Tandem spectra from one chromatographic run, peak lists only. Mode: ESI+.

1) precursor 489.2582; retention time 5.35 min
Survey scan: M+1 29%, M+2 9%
70.0689=599
76.0241=200
86.1027=200
104.0548=200
146.0722=200
148.0646=400
174.0658=400
179.1136=200
183.1537=999
201.1333=200
211.1550=999
214.1389=400
217.1623=200
231.0782=200
245.1400=200
267.3021=200
279.1182=999
280.9856=200
289.0547=200
300.1624=200
342.1960=400
392.2065=400

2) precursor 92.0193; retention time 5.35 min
40.0099=285
41.9986=285
42.9143=285
44.0514=999
45.9757=285
51.0222=285
52.9096=285
53.9006=285
54.9561=285
56.0744=333
56.9280=333
57.9216=285
60.8871=285
64.9918=285
65.9721=285
67.0851=285
71.9674=285
72.9471=285
75.0007=333
75.9384=285
77.1050=285
79.0772=285

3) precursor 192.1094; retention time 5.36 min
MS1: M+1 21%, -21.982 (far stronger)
43.9870=39
55.9661=39
64.9714=117
67.9605=39
69.0340=39
82.0655=39
83.0615=39
92.0170=39
97.9678=39
103.9588=39
109.0492=39
119.0546=39
131.9753=39
140.8409=39
141.1362=34
144.0731=39
146.0994=78
147.1085=269
148.1193=39
163.0970=39
174.0973=157
192.1065=999

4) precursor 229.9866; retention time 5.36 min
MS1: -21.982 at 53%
55.9808=253
56.9640=84
58.9950=169
60.0848=84
61.0803=84
68.0439=84
69.0340=84
70.0666=169
73.9927=84
84.0829=84
86.0701=84
97.0339=84
98.9789=169
101.9340=169
104.9297=169
116.0741=84
119.9441=337
125.0770=84
142.0845=84
147.9774=999
192.1123=169
196.0672=169

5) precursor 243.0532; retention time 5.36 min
74.0254=666
79.0584=333
82.0680=333
83.0872=333
85.0820=666
88.0409=666
93.0770=333
98.9747=666
100.9799=666
102.9724=333
105.1371=333
110.0730=999
111.0542=333
112.0100=333
114.0765=333
133.9930=333
134.1020=333
140.0182=666
141.0711=333
147.9791=333
180.1270=666
181.0978=666

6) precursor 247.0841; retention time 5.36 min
46.9576=250
55.9829=500
68.0462=250
70.0666=500
81.0742=250
85.0768=250
99.0642=250
119.9487=250
131.0582=250
136.0686=999
144.0276=250
147.9825=500
156.0688=250
160.0530=214
160.9254=214
161.0948=214
161.9253=214
163.1778=214
165.9722=214
167.1039=214
169.0224=214
203.7949=250

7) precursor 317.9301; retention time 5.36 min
45.0466=68
133.9344=999
136.0456=137
145.9449=68
147.0829=68
147.9739=68
148.0765=68
148.9792=68
153.0601=68
161.9629=456
170.0765=68
182.8875=205
206.0441=59
206.9185=59
208.9166=68
209.9030=205
210.0170=59
211.0733=68
213.0728=59
225.9223=137
255.9033=68
260.2493=68

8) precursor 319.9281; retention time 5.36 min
40.9622=139
84.0829=139
98.9859=139
130.0626=139
132.0802=278
133.9360=278
135.9309=999
144.0849=278
145.9483=139
153.0653=139
159.0997=556
161.9736=139
163.9632=417
177.8145=139
179.0008=139
182.8856=278
184.8847=139
188.0801=278
210.1596=139
211.9133=139
212.8431=139
227.9378=139

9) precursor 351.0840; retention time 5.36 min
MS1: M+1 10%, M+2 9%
42.0533=500
60.9200=500
78.9910=500
88.0422=500
98.9831=500
122.0635=500
133.0576=500
161.9199=500
203.9374=500
216.0970=428
217.0919=428
218.0102=428
218.2406=428
219.9776=428
223.2602=428
223.8654=428
227.2784=428
241.0294=500
242.0298=500
279.8795=500
291.1180=500
351.0791=999

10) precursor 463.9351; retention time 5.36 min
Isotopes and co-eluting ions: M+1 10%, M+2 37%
42.9871=46
85.8681=46
132.0673=46
147.0727=92
169.9738=92
185.9449=999
188.1996=46
190.1422=46
199.0381=46
201.9374=92
207.9772=46
223.0733=46
261.0684=46
288.3407=46
297.7519=46
316.9651=46
332.0784=46
341.0272=92
342.0323=46
343.0207=46
391.9811=46
429.1211=46

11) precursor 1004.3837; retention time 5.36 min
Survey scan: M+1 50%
40.0064=44
93.9468=44
146.8682=44
185.9487=89
191.9039=44
249.2631=44
316.3874=44
323.1855=44
331.9657=44
382.8088=44
393.2760=44
395.3020=44
428.0533=133
464.1857=44
497.3592=222
503.2784=44
522.3826=44
523.1377=44
595.3318=89
658.5929=89
949.8515=89
1004.3769=999

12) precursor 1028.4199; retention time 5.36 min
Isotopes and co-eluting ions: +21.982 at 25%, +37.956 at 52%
66.0143=26
110.0892=26
215.0055=26
283.8315=26
308.7621=26
352.7162=26
428.0417=53
440.6651=26
443.2207=26
471.8992=26
483.3893=26
497.3436=53
499.3200=26
520.7490=26
655.1603=26
688.7131=26
713.1124=26
739.3345=26
822.7992=26
838.6694=26
1004.4125=105
1028.4231=999

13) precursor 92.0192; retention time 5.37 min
42.0350=104
43.0451=104
43.9255=104
44.0514=999
45.0607=121
45.9757=104
47.0000=104
52.0259=104
54.0018=104
58.0511=104
60.9650=104
64.0211=104
67.0540=104
70.0383=104
72.0962=104
76.8929=104
77.9961=104
79.0322=104
80.0474=104
81.9993=121

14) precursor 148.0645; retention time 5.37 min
42.0341=25
43.0202=25
44.0495=133
44.9796=38
46.9952=204
55.9829=72
58.0650=120
60.0816=25
67.0575=50
68.0520=691
69.0609=25
74.0060=999
84.0829=177
85.0690=25
86.0622=743
88.0250=172
102.0021=122
120.0179=25
133.0267=38

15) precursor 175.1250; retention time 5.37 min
43.0285=40
60.0587=122
68.0485=24
70.0666=999
71.0523=24
72.0819=64
74.0084=24
84.0803=32
98.0638=24
112.0903=24
116.0740=40
130.1026=32

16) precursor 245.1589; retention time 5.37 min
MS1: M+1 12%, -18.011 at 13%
55.0603=46
58.0650=137
59.0749=46
60.0826=183
68.0532=46
70.0677=561
72.0437=46
80.0474=46
86.0596=183
98.0638=46
100.0752=314
102.0106=46
102.9724=91
108.0243=46
112.0844=91
114.0555=137
116.0740=137
132.0689=229
140.0797=137
142.0426=137
184.0944=91
245.1575=999

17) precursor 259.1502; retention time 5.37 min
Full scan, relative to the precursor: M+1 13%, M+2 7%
40.0330=92
59.0771=184
60.0554=459
61.0846=92
63.0822=92
68.0485=92
70.0654=999
86.0622=184
102.0589=184
109.9919=184
112.0859=275
115.0980=184
116.0725=553
128.0016=367
147.9773=184
149.9740=275
158.0996=275
167.9734=184
170.0159=184
175.1186=872
201.1094=184
245.1663=184

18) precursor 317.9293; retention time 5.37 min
40.9595=79
70.0666=79
75.9702=79
80.0499=79
90.0606=158
117.9179=79
127.9984=79
133.9344=999
136.0407=79
144.0933=79
146.9142=79
147.0812=79
147.9807=79
148.9843=79
150.9134=79
161.9646=485
175.1242=158
182.8894=237
208.9003=158
209.9172=158
217.0566=158
225.9328=158

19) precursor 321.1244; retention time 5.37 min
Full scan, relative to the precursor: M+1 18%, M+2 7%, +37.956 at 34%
56.0534=227
61.0122=227
68.0439=76
84.0455=379
85.0263=151
95.0273=76
98.0666=227
102.0574=227
104.0534=999
105.1025=76
111.9342=76
130.0513=379
134.0271=76
146.0688=379
148.0611=303
168.0080=76
171.0418=76
181.9934=76
182.8551=76
188.0974=76
209.9070=76
217.0587=76

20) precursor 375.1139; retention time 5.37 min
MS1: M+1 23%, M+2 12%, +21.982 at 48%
53.9357=250
70.0477=250
74.0629=250
84.0881=250
112.8997=250
148.0560=250
151.9684=250
157.0764=250
165.9704=250
214.1080=250
227.9611=250
248.9991=214
250.2247=214
252.1492=214
253.0739=214
253.2371=214
258.1586=214
260.1291=500
266.0489=250
267.9986=250
313.0142=250
375.1157=999

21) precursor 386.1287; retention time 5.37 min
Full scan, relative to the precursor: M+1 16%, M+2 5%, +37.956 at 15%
74.0084=104
84.0481=104
100.0218=52
127.0351=52
130.0529=171
137.0210=52
142.0560=52
154.0458=999
169.1466=52
176.8880=52
182.0427=52
211.0692=104
212.0544=52
217.0587=52
220.0672=78
230.0730=52
240.0507=78
257.0804=519
265.0870=78
311.1050=104
323.1020=78
369.1028=78

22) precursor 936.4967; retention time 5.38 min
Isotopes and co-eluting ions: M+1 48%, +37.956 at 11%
92.0062=40
112.8938=40
137.8531=40
144.9347=40
154.0545=40
176.8543=40
184.1077=40
211.0733=40
255.8021=40
257.0849=40
280.8819=40
323.0540=40
332.8830=40
337.7597=40
340.3189=40
391.4636=40
421.4494=40
433.6921=40
483.2563=40
535.1050=40
553.8488=40
936.5103=999

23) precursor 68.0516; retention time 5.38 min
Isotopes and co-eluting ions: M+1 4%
41.0405=599
42.0341=171
47.9441=171
48.9251=171
50.9931=171
51.6415=200
51.7577=171
51.8791=171
53.7285=171
53.8449=171
54.0142=171
55.1480=171
55.8936=171
56.1587=171
56.2609=171
56.4824=171
57.1583=171
57.6438=171
58.8839=171
61.1968=200
65.6324=400
68.0509=999

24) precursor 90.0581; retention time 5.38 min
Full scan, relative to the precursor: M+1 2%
42.0351=21
44.0505=999

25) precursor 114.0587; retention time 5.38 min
40.9191=24
41.0387=221
42.0114=24
43.0304=28
44.0495=999
45.0013=28
47.0328=24
48.9635=24
52.9617=24
53.9677=24
54.9217=24
55.0541=56
56.9662=24
57.9366=24
60.0413=24
61.9599=24
63.9896=24
64.9556=24
65.9869=24
66.9896=24
67.0909=24
68.0497=261

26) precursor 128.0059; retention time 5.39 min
40.9695=89
42.0378=89
42.9917=89
44.0710=89
45.0532=89
47.0318=89
53.0385=89
54.0359=208
55.0551=999
55.9840=89
56.9640=520
59.0404=89
62.9305=89
64.0245=89
65.0383=89
67.0253=104
67.9906=89
69.0387=104
70.0690=104
82.0681=520
86.0897=104
86.9079=104

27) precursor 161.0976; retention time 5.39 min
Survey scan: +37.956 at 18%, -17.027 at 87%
41.0396=41
56.0523=68
58.0661=68
68.0520=999
69.0457=27
80.0512=27
84.0443=426
85.0302=54
86.0623=458
98.0624=163
102.0618=27
130.0546=27
144.0681=27

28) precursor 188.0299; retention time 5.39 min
40.9659=70
43.0175=35
44.0514=35
54.9863=105
56.9693=193
70.0690=70
71.0713=70
71.9519=105
72.0819=237
72.9688=35
74.0194=35
81.9981=70
83.0910=35
84.0456=140
97.0630=35
98.9775=999
100.0809=105
109.9949=105
114.0946=70
115.0649=70
118.0676=70
128.0065=70

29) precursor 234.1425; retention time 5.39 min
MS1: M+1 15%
40.0188=109
45.0334=109
50.9440=109
55.0562=217
58.0650=109
60.0631=109
62.9328=109
70.0701=109
71.0689=217
72.0795=109
83.0462=217
84.0482=109
85.0289=999
98.9803=217
101.0604=109
111.0469=326
123.0562=326
126.0424=109
151.8628=217
155.0837=217
173.0863=326
234.1390=217

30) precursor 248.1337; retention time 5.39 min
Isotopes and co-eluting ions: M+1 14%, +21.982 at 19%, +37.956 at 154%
44.0486=98
54.9686=98
56.0492=197
56.9651=197
74.0605=559
84.0443=547
85.0315=197
90.0553=98
97.9915=197
98.9775=695
101.0717=98
109.9979=98
116.9874=98
124.0826=98
127.0431=98
128.0033=491
130.0546=999
140.0748=295
143.0124=98
147.0829=295
170.0509=197
178.0582=197

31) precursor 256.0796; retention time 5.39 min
69.0317=333
74.0605=333
81.0704=666
83.0359=333
84.0456=999
86.1040=333
89.0791=333
98.9775=666
101.0619=333
124.0403=999
130.0482=333
164.1973=333
171.0548=285
174.0380=285
175.0536=285
176.8993=285
177.8370=285
179.0817=285
182.8781=285
183.1176=285
183.9268=285
195.2063=333

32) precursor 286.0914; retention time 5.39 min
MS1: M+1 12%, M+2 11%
70.0678=500
94.8931=500
97.1018=500
113.0970=500
116.0938=500
121.0765=500
136.0490=500
182.0466=428
184.9593=428
185.8549=428
186.1405=428
187.1446=428
191.2135=428
192.8026=428
195.0787=500
207.2118=500
214.9603=999
237.7939=500
240.1227=500
244.1246=500
263.3054=500
269.1112=500

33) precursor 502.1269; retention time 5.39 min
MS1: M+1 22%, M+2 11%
63.0622=181
73.9867=181
76.0131=181
99.0614=181
115.9061=181
130.0642=181
136.0424=181
140.0249=542
142.0359=181
151.0517=181
155.0347=542
183.0282=723
198.0144=362
209.0589=362
212.0607=362
213.0298=362
243.0542=999
245.0609=542
258.0707=904
296.0617=904
324.0603=542
399.1001=362

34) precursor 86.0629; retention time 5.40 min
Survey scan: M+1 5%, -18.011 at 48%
41.0415=599
42.0396=400
43.0387=171
44.0141=200
44.9853=171
46.0730=171
50.0064=171
52.0371=171
53.0067=171
56.0460=200
56.9322=171
57.0405=200
58.0682=171
68.0521=999
69.0341=171
70.0066=171
73.0901=171
74.0109=171
79.0447=171
80.0060=171
80.8871=171

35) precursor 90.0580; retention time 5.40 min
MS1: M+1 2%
44.0505=999

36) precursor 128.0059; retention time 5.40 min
41.0090=50
42.0341=116
43.0415=58
43.9209=58
44.0495=999
44.9966=58
45.9062=50
46.9856=50
48.9025=50
55.0562=344
55.9808=50
56.9683=116
67.0437=50
68.0497=50
70.0643=50
71.0606=50
71.8840=50
74.9047=50
82.0719=174
86.0701=58
95.0657=58
98.1153=58

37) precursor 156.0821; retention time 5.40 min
56.0534=36
66.0349=54
70.9576=36
72.0807=36
81.0502=71
82.0541=180
83.0629=581
93.0459=252
95.0644=71
110.0760=999

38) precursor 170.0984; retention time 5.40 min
42.0323=20
56.0513=20
57.0702=20
66.0349=20
68.0497=30
70.0654=20
81.0489=77
82.0655=20
83.0603=101
84.0843=20
95.0616=20
96.0714=40
97.0810=30
99.0572=20
107.0639=20
109.0771=40
110.0731=999
124.0889=305
125.0740=30
128.0780=30
152.0881=51
153.0776=30

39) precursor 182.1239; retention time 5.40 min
53.0405=34
56.0502=51
77.0397=51
83.0014=34
91.0570=999
95.0507=409
96.0838=34
97.0478=34
98.9761=85
99.9797=68
103.0595=34
107.0508=51
108.0798=51
109.0624=51
110.0775=51
118.0691=51
119.0531=311
120.0858=68
122.1009=229
123.0453=394
136.0785=484
182.1244=302

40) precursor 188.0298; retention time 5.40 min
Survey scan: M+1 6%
40.9614=45
44.0523=45
44.9919=45
54.9843=135
55.9714=45
56.9683=224
58.0682=45
65.0417=90
71.0713=90
71.9519=135
72.0807=180
81.9994=90
91.0624=90
95.0534=90
97.9929=90
98.9775=999
100.0781=90
109.9905=90
116.9874=90
123.0500=90
136.0769=90
152.0638=90

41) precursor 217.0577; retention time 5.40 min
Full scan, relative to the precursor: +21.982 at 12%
42.9677=92
44.0561=92
55.0551=184
56.0492=184
56.9672=889
58.0575=184
70.0666=977
71.9543=184
72.0831=92
72.9580=92
74.0605=277
81.9981=277
83.0513=184
84.0469=184
97.9943=369
98.9789=277
101.0661=92
109.9935=751
111.0558=92
116.0741=771
128.0081=999
140.9193=184

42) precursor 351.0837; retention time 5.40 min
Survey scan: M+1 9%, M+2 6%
60.9804=250
78.9423=250
97.9971=250
98.0986=250
98.9747=250
109.9935=250
128.0128=250
167.1458=250
183.9554=250
215.0840=250
217.1438=214
220.0048=250
223.7961=214
225.1373=250
226.0872=250
231.0954=250
255.1576=250
255.8630=250
272.1770=250
273.0169=250
333.1217=250
351.0845=999

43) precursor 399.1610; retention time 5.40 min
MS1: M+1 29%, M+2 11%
56.0492=250
70.0678=500
83.0104=250
90.0420=250
93.8719=250
97.0312=749
102.0589=250
116.0787=250
127.0875=250
129.0597=250
132.0835=250
136.0654=749
151.8784=250
155.0715=250
162.0291=250
168.0118=250
177.0788=250
181.0619=250
213.1366=500
235.1573=250
249.9604=250
250.1027=999

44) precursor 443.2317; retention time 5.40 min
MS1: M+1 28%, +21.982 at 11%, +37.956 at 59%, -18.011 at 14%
70.0690=435
73.0516=73
74.0605=146
82.8772=73
115.0001=73
116.0741=219
132.0819=73
143.9063=73
155.0820=73
169.1449=73
171.1155=73
195.0847=219
197.1433=73
199.1234=73
213.1263=999
251.7857=73
253.7609=73
254.7245=73
264.1454=219
282.1578=73
285.9071=146
407.2014=219

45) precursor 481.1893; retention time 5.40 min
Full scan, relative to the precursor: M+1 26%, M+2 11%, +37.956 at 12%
60.0892=200
70.0654=400
146.0349=200
150.0791=200
153.1924=200
171.0934=200
182.1528=200
195.1887=200
213.1324=799
216.7815=200
230.1371=200
248.0400=200
258.0594=200
276.0114=200
282.1601=200
283.0745=200
283.1951=200
313.8330=200
332.2553=200
333.0756=200
343.1614=200
481.1859=999

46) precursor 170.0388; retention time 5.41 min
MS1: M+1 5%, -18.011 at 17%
42.0359=82
44.0523=55
56.0492=27
56.9661=27
58.0661=55
67.0092=27
68.0509=27
69.0959=27
79.0609=27
81.0502=55
82.0515=55
83.0654=136
84.0829=55
96.0727=55
97.0810=55
107.0639=55
110.0745=999
111.0838=82
124.0919=219
128.0812=55
135.0672=55
152.0863=82

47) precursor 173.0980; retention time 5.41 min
40.9604=999
42.0369=214
42.9364=214
44.0514=500
53.9079=214
54.0359=214
56.9661=214
57.0712=214
58.0521=214
59.9814=214
65.8808=250
68.0520=749
70.0642=999
82.0350=250
84.0468=500
86.0649=500
94.9191=250
96.9093=250
110.0760=749
116.0710=500
124.0904=250
170.1205=999

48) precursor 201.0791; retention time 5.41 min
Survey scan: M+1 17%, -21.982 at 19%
44.0504=200
45.9586=171
46.9663=171
54.9884=400
58.0650=799
61.0001=200
70.0678=400
82.0120=200
87.9407=200
98.0429=200
98.9761=999
99.9839=200
101.0067=200
112.0309=400
118.0660=200
119.0546=200
124.9639=200
128.9670=200
130.0370=200
173.7840=200
184.0678=200
197.1728=200

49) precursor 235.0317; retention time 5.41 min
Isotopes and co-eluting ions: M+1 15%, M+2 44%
43.0433=200
49.0727=171
57.0670=200
82.0184=200
84.0507=599
85.0276=200
86.0948=400
100.0148=200
100.9757=200
106.0498=200
111.0468=200
112.0309=200
128.0064=200
130.0514=999
146.9909=200
156.0776=400
164.0154=200
175.9883=200
178.9877=200
192.1552=200
203.9976=400
215.8761=200

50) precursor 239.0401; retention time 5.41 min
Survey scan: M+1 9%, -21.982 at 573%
41.0639=121
43.0184=104
47.9032=104
54.9822=104
70.0666=121
82.0019=121
93.0729=242
96.9965=121
98.9761=999
126.0550=121
130.0514=121
154.8038=121
162.9678=121
172.0303=121
174.8881=121
175.8149=104
177.9513=121
178.2045=104
179.9648=104
203.0553=121
205.1011=121
209.9926=121

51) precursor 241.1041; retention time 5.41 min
58.0671=143
81.0400=39
84.0842=264
98.9789=999
100.1146=39
128.1082=58
152.0135=58
196.1007=137

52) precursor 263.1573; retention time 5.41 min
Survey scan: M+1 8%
44.0504=30
90.0580=345
132.0818=999

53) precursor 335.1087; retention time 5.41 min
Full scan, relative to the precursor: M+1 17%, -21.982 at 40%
90.0580=325
132.0802=999

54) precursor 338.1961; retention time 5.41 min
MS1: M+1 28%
88.0066=500
98.9817=500
101.0632=999
123.1669=500
132.0851=500
135.9408=500
136.0817=999
143.1099=500
158.0926=500
173.0253=999
175.1317=999
182.8020=500
203.1494=500
222.9642=500
254.2132=500
263.0979=500
277.7745=500
280.8490=500
287.1821=500
321.1750=999
323.9110=500
335.0867=500

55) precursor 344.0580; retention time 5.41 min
70.0678=250
90.0580=250
98.9845=999
115.0754=250
132.0835=500
133.0948=250
136.0833=500
166.8969=250
174.9941=749
177.2171=250
185.0568=250
193.0289=250
206.0098=214
207.2077=214
209.0974=250
255.0048=500
273.0168=749
282.7741=250
296.2261=250
303.3287=250
308.1081=250
327.1032=500

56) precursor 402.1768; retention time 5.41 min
41.9940=49
44.0523=98
50.0024=49
73.0252=49
85.0159=49
90.0566=999
97.0311=49
115.0362=49
133.0559=49
145.8277=49
170.0398=98
179.1513=49
184.0907=49
210.0903=49
239.9550=42
240.9618=42
241.0906=42
257.0286=49
260.0294=49
298.1134=49
344.1773=49
345.7774=49

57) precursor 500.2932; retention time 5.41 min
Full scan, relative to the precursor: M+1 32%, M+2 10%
55.0124=250
72.0831=250
90.0553=999
103.9975=250
132.0786=250
155.0872=500
213.1508=250
233.1186=250
240.1728=250
268.1690=749
320.6714=214
321.0365=214
323.0793=214
334.8167=250
337.1918=250
339.2543=500
362.3543=250
367.2503=749
383.2434=250
394.1014=250
419.1964=250
432.0519=250

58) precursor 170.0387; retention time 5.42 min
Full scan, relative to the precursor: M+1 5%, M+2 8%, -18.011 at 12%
42.0369=82
44.0514=82
65.0314=82
81.0489=82
82.0515=82
83.0641=163
84.0829=245
91.1147=82
97.0311=82
98.0763=82
100.0865=82
107.0769=82
110.0789=999
113.1014=70
115.9953=82
117.9073=70
124.0888=245
126.0440=82
126.8911=82
128.0780=82
135.0753=82
152.0880=82

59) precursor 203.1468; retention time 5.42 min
55.0551=28
60.0445=99
70.0666=33
72.0819=296
84.0829=999
114.0945=809
143.1250=207
144.1052=23

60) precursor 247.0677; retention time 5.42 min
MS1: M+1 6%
57.0362=32
80.9755=52
98.9873=999

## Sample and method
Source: Homo sapiens
Instrument: ABI Sciex 6600 TripleTOF
Preparation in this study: Cells extracted with acetonitrile:methanol:water 2:2:1 with labeled internal standards, homogenized, sonicated, dried, reconstituted in 50% acetonitrile; HILIC (BEH Amide) UPLC with TripleTOF 6600 IDA, positive mode.
Genotype: wild type
Strain: MCF-7
Material: breast cancer cells
Sample: sample source: MCF-7 cell; chromatography: Reversed phase; ACQUITY UPLC BEH Amide (100 x 2.1mm,1.7um)
Study: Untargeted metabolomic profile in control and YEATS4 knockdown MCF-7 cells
